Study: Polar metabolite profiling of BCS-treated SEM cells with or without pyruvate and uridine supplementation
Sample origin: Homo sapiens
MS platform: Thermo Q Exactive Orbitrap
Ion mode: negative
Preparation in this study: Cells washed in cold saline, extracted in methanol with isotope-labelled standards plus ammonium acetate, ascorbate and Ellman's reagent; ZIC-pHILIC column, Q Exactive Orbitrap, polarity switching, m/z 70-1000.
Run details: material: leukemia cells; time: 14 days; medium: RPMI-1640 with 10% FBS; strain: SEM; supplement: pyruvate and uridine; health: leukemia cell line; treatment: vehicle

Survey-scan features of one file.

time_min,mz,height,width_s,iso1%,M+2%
0.15,91.022,2.3e6,11,-,-
0.22,91.022,2.3e6,6,-,-
0.38,91.022,2.1e6,10,-,-
0.53,94.980,1.8e6,33,-,-
0.69,91.022,2.3e6,10,-,-
0.86,94.980,1.8e6,17,-,-
1.05,91.022,2.2e6,9,-,-
1.08,94.981,1.9e6,14,-,-
1.49,91.022,2.1e6,22,-,-
1.73,885.555,8.2e6,7,52,21
1.75,325.184,3.1e7,7,18,4
1.75,339.200,6.2e6,6,19,4
1.75,788.550,6.0e6,7,48,12
1.75,654.304,3.3e6,6,28,6
1.75,312.291,1.6e6,6,23,-
1.77,311.169,4.1e7,6,17,4
1.77,297.153,2.2e7,7,16,4
1.77,283.264,1.0e7,8,16,2
1.77,766.545,2.1e6,12,49,22
1.80,255.233,1.3e7,10,16,2
1.82,335.015,4.8e6,9,-,-
1.82,378.956,2.0e6,12,-,-
1.82,379.057,1.6e6,12,-,-
1.82,846.593,1.7e6,16,54,-
1.85,379.006,3.5e8,9,18,8
1.85,422.996,3.4e8,9,19,8
1.85,226.018,7.7e7,9,10,5
1.85,333.014,5.1e7,9,15,6
1.85,153.997,5.0e7,12,6,4
1.85,306.985,3.3e7,9,11,8
1.85,350.975,3.3e7,9,12,9
1.85,847.006,2.5e7,7,40,22
1.85,242.013,2.1e7,9,10,5
1.85,152.989,7.2e6,10,4,4
1.85,347.034,6.0e6,8,18,6
1.85,454.968,5.7e6,9,22,-
1.85,332.006,4.8e6,9,-,-
1.85,349.009,3.0e6,9,24,16
1.85,180.012,2.2e6,10,-,-
1.85,260.992,1.7e6,8,21,12
